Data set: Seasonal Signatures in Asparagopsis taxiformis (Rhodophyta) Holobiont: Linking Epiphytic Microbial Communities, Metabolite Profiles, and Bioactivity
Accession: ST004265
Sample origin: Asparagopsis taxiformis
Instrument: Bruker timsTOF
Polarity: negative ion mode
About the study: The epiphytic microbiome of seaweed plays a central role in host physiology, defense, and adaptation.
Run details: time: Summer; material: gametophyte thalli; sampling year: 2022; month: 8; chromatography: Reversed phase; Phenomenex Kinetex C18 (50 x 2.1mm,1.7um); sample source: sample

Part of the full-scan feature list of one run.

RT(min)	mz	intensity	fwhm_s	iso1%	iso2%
8.95	812.9408	4.0e3	10	-	-
8.95	255.8551	3.4e3	7	-	-
8.95	896.5431	2.9e3	8	-	-
8.95	238.9120	2.8e3	45	-	-
8.95	373.2027	2.8e3	10	-	-
8.95	411.1693	2.1e3	31	-	-
8.95	411.2577	2.0e3	115	-	-
8.95	664.9547	1.6e3	7	-	-
8.95	848.8592	1.6e3	8	-	-
8.95	806.9099	1.5e3	11	-	-
8.98	172.9580	2.1e3	74	-	-
8.98	688.3152	1.5e3	27	-	-
9.00	711.4226	3.0e3	8	-	-
9.00	525.2113	1.4e3	13	-	-
9.03	666.3029	1.4e3	21	-	-
9.05	640.3027	2.1e3	41	-	-
9.08	792.9518	2.5e3	17	-	-
9.11	798.8969	3.4e3	18	-	-
9.11	240.7923	3.1e3	114	-	-
9.11	886.8660	3.0e3	10	-	-
9.11	888.8369	2.8e3	18	-	-
9.11	720.9486	2.8e3	17	-	-
9.11	718.9489	2.4e3	16	-	-
9.11	761.9295	2.2e3	15	-	-
9.11	922.8436	2.1e3	7	-	-
9.11	605.4795	1.7e3	17	-	-
9.11	425.1850	1.6e3	36	-	-
9.14	349.2367	2.7e3	9	-	-
9.14	489.1895	1.4e3	36	-	-
9.17	463.3433	3.2e3	7	-	-
9.17	778.9370	2.4e3	13	-	-
9.17	339.2076	2.2e3	7	-	-
9.17	844.8289	2.0e3	17	-	-
9.17	842.8334	2.0e3	15	-	-
9.17	363.2523	1.8e3	9	-	-
9.17	868.8563	1.8e3	9	-	-
9.23	732.9315	1.4e3	13	-	-
9.26	928.7911	4.1e3	11	-	-
9.26	762.9228	2.9e3	20	-	-
9.26	793.9549	2.5e3	8	-	-
9.26	950.8374	2.2e3	8	-	-
9.26	810.8866	2.1e3	13	-	-
9.26	812.8822	2.1e3	13	-	-
9.29	936.8222	3.4e3	11	-	-
9.29	581.2369	2.4e3	8	-	-
9.29	1018.7287	1.9e3	11	-	-
9.29	541.8351	1.5e3	8	-	-
9.33	718.9337	2.6e3	21	-	-
9.36	448.2413	2.2e3	13	-	-
9.36	716.9331	1.6e3	17	-	-
9.39	127.0013	2.2e3	48	-	-
9.42	299.0268	2.6e3	11	-	-
9.45	594.2652	2.7e3	8	-	-
9.45	116.9724	1.2e3	11	-	-
9.48	553.1355	4.0e3	8	-	-
9.48	564.2550	3.3e3	8	-	-
9.48	652.2858	2.4e3	11	-	-
9.48	488.2571	2.2e3	9	-	-
9.48	345.2830	1.1e3	23	-	-
9.51	495.3179	1.5e3	21	-	-
9.51	595.3825	1.4e3	13	-	-
9.54	297.2786	3.8e3	11	-	-
9.54	661.0030	3.2e3	13	-	-
9.54	623.0285	2.5e3	9	-	-
9.58	470.9686	3.8e3	11	-	-
9.58	323.2593	3.6e3	21	-	-
9.58	720.2946	3.4e3	13	-	-
9.58	328.2861	2.5e3	9	-	-
9.58	605.4774	2.1e3	47	-	-
9.58	555.8507	2.0e3	9	-	-
9.58	591.4625	1.9e3	103	-	-
9.61	780.9515	2.9e3	9	-	-
9.64	411.2935	3.8e3	8	-	-
9.64	707.1344	3.3e3	8	-	-
9.64	627.2251	3.0e3	8	-	-
9.64	653.4285	2.5e3	19	-	-
9.64	475.3424	1.8e3	8	-	-
9.64	318.2476	1.6e3	21	-	-
9.67	598.2168	3.1e3	8	-	-
9.67	892.8279	2.2e3	11	-	-
9.67	332.2643	1.6e3	21	-	-
9.70	625.5600	3.4e3	13	50	-
9.70	478.3550	2.8e3	21	-	-
9.70	563.2478	1.6e3	41	-	-
9.70	381.3732	1.1e3	11	-	-
9.73	574.2764	2.9e3	8	-	-
9.73	495.3686	2.4e3	9	-	-
9.73	435.2972	2.2e3	77	-	-
9.73	601.2885	2.1e3	11	-	-
9.73	228.8332	1.3e3	32	-	-
9.76	782.8864	3.7e3	9	-	-
9.76	874.8229	3.2e3	8	-	-
9.76	536.2943	2.6e3	13	-	-
9.76	746.9105	1.7e3	8	-	-
9.80	820.8783	4.0e3	11	-	-
9.80	305.0031	2.7e3	11	-	-
9.80	666.3026	2.5e3	24	-	-
9.80	345.0160	2.1e3	17	-	-
9.80	678.2769	2.0e3	15	-	-
9.80	677.2819	1.8e3	13	-	-
9.80	830.9072	1.6e3	8	-	-
9.80	556.2716	1.4e3	9	-	-
9.83	332.2966	3.7e3	21	-	-
9.83	639.2377	3.3e3	21	-	-
9.83	448.2433	2.2e3	11	-	-
9.83	468.2500	2.1e3	9	-	-
9.83	525.3692	1.9e3	7	-	-
9.83	221.1547	1.9e3	75	-	-
9.83	421.2808	1.8e3	124	-	-
9.86	569.8665	1.5e3	8	-	-
9.92	476.3383	3.8e3	13	-	-
9.92	651.2435	3.8e3	13	-	-
9.92	925.8431	3.6e3	7	-	-
9.92	351.2521	3.3e3	7	-	-
9.92	641.2157	3.3e3	13	-	-
9.92	607.2344	2.7e3	13	-	-
9.92	643.2123	2.3e3	9	-	-
9.92	580.2239	2.2e3	9	-	-
9.95	778.8912	3.9e3	7	-	-
9.98	595.2531	4.1e3	9	-	-
9.98	649.3031	3.7e3	11	-	-
9.98	592.2870	3.5e3	9	-	-
10.01	949.6082	2.5e3	8	-	-
10.01	720.3202	2.2e3	45	-	-
10.05	750.8977	1.5e3	9	-	-
10.08	908.7833	3.3e3	11	-	-
10.08	910.7818	2.0e3	8	-	-
10.08	429.2134	1.5e3	41	-	-
10.11	406.2882	3.2e3	77	-	-
10.11	239.0609	2.3e3	13	-	-
10.11	453.3956	1.4e3	9	-	-
10.14	818.3079	3.1e3	32	-	-
10.17	555.2671	3.0e3	119	-	-
10.17	734.3108	2.9e3	8	-	-
10.17	643.2257	2.9e3	9	-	-
10.17	131.9445	2.7e3	43	-	-
10.17	198.8400	2.6e3	130	-	-
10.17	645.2224	2.6e3	8	-	-
10.17	189.8740	2.4e3	11	-	-
10.17	467.4468	1.6e3	45	-	-
10.17	487.3659	1.1e3	17	-	-
10.20	691.1408	3.1e3	8	-	-
10.23	575.4720	3.3e3	8	-	-
10.23	839.5884	1.3e3	13	-	-
10.27	625.5051	3.0e3	38	41	-
10.27	396.3932	2.1e3	26	-	-
10.27	851.4896	1.6e3	8	-	-
10.30	819.3127	1.2e3	19	-	-
10.33	334.7260	3.7e3	32	-	-
10.33	332.7283	2.9e3	43	-	-
10.33	677.2807	1.9e3	28	-	-
10.33	605.4776	1.6e3	47	-	-
10.36	603.4654	4.0e3	13	42	-
10.36	169.0870	2.7e3	11	-	-
10.36	405.0371	2.4e3	19	-	-
10.36	678.2776	1.9e3	24	-	-
10.36	366.2680	1.5e3	17	-	-
10.36	347.2980	1.5e3	30	-	-
10.36	765.5285	1.4e3	13	-	-
10.39	789.5718	3.4e3	24	-	-
10.39	556.3014	2.0e3	17	-	-
10.39	775.5562	1.8e3	15	-	-
10.39	725.4540	1.5e3	47	-	-
10.39	641.3082	1.5e3	11	-	-
10.39	597.4885	1.4e3	19	-	-
10.39	689.3158	1.2e3	17	-	-
10.42	616.4616	2.5e3	9	-	-
10.42	627.5744	2.5e3	8	-	-
10.42	631.4621	2.2e3	8	-	-
10.45	228.8331	1.7e3	73	-	-
10.45	221.1547	1.7e3	77	-	-
10.45	171.1027	1.6e3	36	-	-
10.49	297.0475	2.8e3	7	-	-
10.49	596.9665	2.8e3	13	-	-
10.49	367.2623	1.8e3	43	-	-
10.49	121.0299	1.3e3	13	-	-
10.52	218.8310	3.7e3	135	-	-
10.52	745.5103	2.4e3	9	-	-
10.52	589.2414	2.3e3	21	-	-
10.52	662.3274	2.0e3	13	-	-
10.52	635.2486	1.6e3	13	-	-
10.52	489.3792	1.6e3	41	-	-
10.52	487.3654	1.5e3	37	-	-
10.52	352.2054	1.5e3	55	-	-
10.52	145.0326	1.2e3	19	-	-
10.55	465.3582	3.6e3	7	-	-
10.55	648.3111	2.3e3	19	-	-
10.55	345.2827	1.9e3	71	-	-
10.55	171.1390	1.3e3	17	-	-
10.58	671.4919	2.9e3	7	-	-
10.58	669.4099	2.4e3	30	-	-
10.58	239.0606	1.6e3	11	-	-
10.58	468.2345	1.2e3	19	-	-
10.61	523.3940	3.1e3	104	-	-
10.61	418.3435	2.5e3	69	-	-
10.61	642.9562	2.4e3	17	-	-
10.61	673.5050	1.6e3	13	-	-
10.61	644.9532	1.5e3	15	-	-
10.64	328.2855	2.9e3	11	-	-
10.64	344.2800	2.9e3	15	-	-
10.64	759.6180	2.8e3	78	-	-
10.64	734.3102	2.7e3	30	-	-
10.64	736.2887	2.6e3	13	-	-
10.64	751.5372	1.5e3	30	-	-
10.64	129.0557	1.5e3	53	-	-
10.64	689.4420	1.4e3	7	-	-
10.67	282.2806	2.9e3	19	-	-
10.67	473.2803	2.0e3	15	-	-
10.67	332.2887	2.0e3	46	-	-
10.67	365.2846	1.9e3	15	-	-
10.67	695.4745	1.8e3	32	-	-
10.67	736.5292	1.8e3	45	-	-
10.67	502.4194	1.5e3	59	-	-
10.67	851.4920	1.3e3	13	-	-
10.70	595.5420	4.0e3	17	-	-
10.70	144.9648	2.1e3	228	-	-
10.70	475.3446	2.1e3	28	-	-
10.70	276.8751	1.9e3	58	-	-
10.70	657.3351	1.4e3	39	-	-
10.70	523.3380	1.2e3	15	-	-
10.70	555.3096	1.2e3	21	-	-
10.70	339.3276	1.2e3	13	-	-
10.74	419.1513	3.1e3	117	-	-
10.74	198.8975	3.0e3	45	-	-
10.74	785.5421	2.9e3	15	-	-
10.74	769.4856	2.7e3	131	-	-
10.74	537.3974	2.6e3	61	-	-
10.74	443.1416	2.5e3	81	-	-
10.74	732.3302	2.3e3	19	-	-
10.74	549.4218	1.7e3	87	-	-
10.74	421.1489	1.6e3	88	-	-
10.74	691.5201	1.5e3	38	-	-
10.74	673.2955	1.3e3	21	-	-
10.74	308.1981	1.2e3	23	-	-
10.77	612.3314	3.9e3	58	52	-
10.77	746.3468	3.1e3	21	-	-
10.77	931.4216	2.8e3	11	-	-
10.77	534.3034	2.1e3	13	-	-
10.77	585.3602	2.1e3	80	-	-
10.77	435.2996	2.0e3	15	-	-
10.77	591.3370	1.8e3	48	-	-
10.77	705.1751	1.4e3	9	-	-
10.77	704.1666	1.3e3	11	-	-
10.80	719.5502	3.7e3	31	54	-
10.80	479.3053	3.7e3	63	44	-
10.80	659.2962	3.1e3	15	-	-
10.80	357.3196	2.7e3	54	-	-
10.80	755.5301	2.2e3	11	-	-
10.80	669.6051	2.0e3	44	-	-
10.80	425.1855	2.0e3	87	-	-
10.80	718.7325	1.9e3	11	-	-
10.80	718.9001	1.8e3	11	-	-
10.80	719.1652	1.8e3	11	-	-
10.80	719.9898	1.7e3	11	-	-
10.80	749.5430	1.6e3	44	-	-
10.80	554.3626	1.4e3	37	-	-
10.80	359.2624	1.2e3	17	-	-
10.83	172.9580	3.7e3	24	-	-
10.83	917.4414	3.3e3	19	49	-
10.83	569.3290	3.2e3	66	53	56
10.83	679.4499	3.2e3	54	36	-
10.83	743.4494	3.1e3	8	-	-
10.83	706.5870	3.1e3	58	-	-
10.83	1173.7618	3.0e3	15	70	-
10.83	365.2186	2.7e3	44	-	-
10.83	523.2756	2.5e3	11	-	-
10.83	719.7197	2.1e3	9	-	-
10.83	707.5804	2.1e3	42	-	-
10.83	719.4875	2.1e3	8	85	-
10.83	719.1284	2.1e3	8	-	-
10.83	719.8502	2.1e3	11	-	-
10.83	719.0434	1.9e3	11	-	-
10.83	1211.7556	1.8e3	8	78	-
10.83	718.8575	1.7e3	9	-	-
10.83	779.5187	1.5e3	11	-	-
10.83	625.3983	1.5e3	50	-	-
10.83	647.3065	1.4e3	54	-	-
10.83	606.4484	1.3e3	24	-	-
10.83	765.5566	1.3e3	30	-	-
10.83	757.5240	1.1e3	13	-	-
10.86	596.3774	2.0e3	55	-	-
10.86	569.2828	2.0e3	50	-	-
10.86	773.6332	2.0e3	59	-	-
10.86	737.5628	1.1e3	9	-	-
10.89	725.4419	3.6e3	13	48	-
10.89	253.0934	2.3e3	59	-	-
10.89	980.4641	2.1e3	17	-	-
10.89	455.2718	1.8e3	71	-	-
10.89	122.9696	1.5e3	9	-	-
10.89	121.0297	1.5e3	27	-	-
10.89	677.2761	1.3e3	18	-	-
10.89	668.6185	1.1e3	17	-	-
10.92	761.5769	3.7e3	74	-	-
10.92	539.3265	3.7e3	69	43	-
10.92	590.3391	3.5e3	78	-	-
10.92	299.0448	3.5e3	90	-	-
10.92	605.4463	3.0e3	76	-	-
10.92	845.6370	2.7e3	44	65	-
10.92	1026.5747	2.6e3	24	62	-
10.92	611.3834	2.5e3	57	-	-
10.92	433.2632	1.9e3	61	-	-
10.92	883.4807	1.8e3	16	-	-
10.92	731.4386	1.7e3	41	-	-
10.92	770.4888	1.6e3	25	-	-
10.92	1035.3761	1.3e3	11	-	-
10.95	411.3847	3.9e3	9	-	-
10.95	403.3249	3.8e3	99	-	-
10.95	170.8450	2.6e3	59	-	-
10.95	284.2629	2.4e3	20	-	-
10.95	709.4897	2.3e3	39	-	-
10.95	735.5271	2.3e3	81	-	-
10.95	189.8743	2.2e3	48	-	-
10.95	452.0180	2.1e3	8	-	-
10.95	1012.5594	2.1e3	20	-	-
10.95	837.4911	1.8e3	19	-	-
10.95	702.3235	1.8e3	14	-	-
10.95	1002.5297	1.7e3	16	-	-
10.95	966.5533	1.6e3	13	-	-
10.95	514.3607	1.5e3	39	-	-
10.95	174.0772	1.3e3	21	-	-
10.99	525.3109	3.7e3	88	-	-
10.99	363.1851	2.9e3	92	-	-
10.99	174.8411	2.7e3	59	-	-
10.99	715.4193	2.5e3	9	-	-
10.99	237.0986	2.4e3	81	-	-
10.99	515.2816	2.2e3	105	-	-
10.99	531.3726	2.1e3	84	-	-
10.99	511.2604	1.8e3	42	-	-
10.99	656.4270	1.8e3	10	-	-
10.99	145.0329	1.5e3	11	-	-
10.99	779.5753	1.4e3	33	-	-
10.99	294.1801	1.3e3	15	-	-
10.99	702.4840	1.2e3	11	-	-
11.02	311.1177	2.5e3	88	-	-
11.02	665.4895	2.0e3	101	-	-
11.02	591.4310	1.7e3	87	-	-
11.02	645.5135	1.6e3	59	-	-
11.02	688.4182	1.3e3	10	-	-
11.02	325.1847	1.2e3	17	-	-
11.05	391.3582	3.1e3	10	-	-
11.05	550.3856	2.7e3	81	-	-
11.05	762.5789	2.5e3	74	70	-
11.05	101.9244	2.1e3	41	-	-
11.05	761.5096	1.7e3	35	-	-
11.05	132.9234	1.5e3	21	-	-
11.05	747.5450	1.4e3	20	-	-
11.05	211.9217	1.4e3	17	-	-
11.05	838.4984	1.2e3	15	-	-
11.08	131.9446	2.8e3	25	-	-
11.08	279.8129	2.4e3	41	-	-
11.08	997.4288	1.9e3	8	-	-
11.08	760.6203	1.7e3	70	-	-
11.08	670.3020	1.3e3	10	-	-
11.08	689.0478	1.1e3	16	-	-
11.10	240.7924	3.8e3	8	-	-
11.10	673.5072	3.8e3	8	-	-
11.10	101.9337	3.7e3	71	-	-
11.10	461.3621	3.3e3	21	-	-
11.10	711.4201	2.9e3	9	-	-
11.10	527.4475	2.1e3	40	-	-
11.10	332.7280	1.6e3	8	-	-
11.10	774.6370	1.6e3	34	-	-
11.10	688.8501	1.3e3	11	-	-
11.10	404.3289	1.2e3	17	-	-
11.13	127.0015	2.6e3	83	-	-
11.13	411.1699	2.2e3	127	-	-
11.13	545.2682	2.2e3	6	-	-
11.13	721.5496	1.2e3	24	-	-
11.15	564.3444	3.9e3	6	-	-
11.15	154.9476	2.4e3	54	-	-
11.15	383.1748	2.3e3	102	-	-
11.15	688.2794	1.3e3	9	-	-
11.15	570.3303	1.2e3	12	-	-
11.18	485.2713	3.4e3	85	-	-
11.18	798.5555	3.3e3	25	64	-
11.18	692.5809	2.1e3	77	-	-
11.18	688.8993	1.1e3	11	-	-
11.20	141.0170	3.7e3	29	-	-
11.20	199.1704	1.9e3	119	-	-
11.20	725.4541	1.6e3	22	-	-
11.20	487.2686	1.5e3	64	-	-
11.20	665.5362	1.3e3	11	-	-
11.25	583.4734	1.4e3	14	-	-
11.28	496.2831	4.0e3	10	-	-
11.28	326.2708	2.5e3	15	-	-
11.28	391.0217	2.4e3	9	-	-
11.28	556.3017	2.4e3	9	-	-
11.28	804.5014	2.0e3	28	-	-
11.28	864.5220	2.0e3	25	55	-
11.31	405.0371	2.8e3	10	-	-
11.31	305.0041	1.8e3	6	-	-
11.31	666.3030	1.6e3	7	-	-
11.33	850.5061	2.2e3	26	-	-
11.35	840.4778	1.7e3	31	-	-
11.35	828.5924	1.5e3	25	-	-
11.41	479.3157	2.6e3	8	-	-
11.41	474.2997	1.7e3	5	-	-
11.43	430.1616	3.7e3	6	-	-
11.45	720.2966	2.2e3	10	-	-
11.45	197.9020	1.7e3	32	-	-
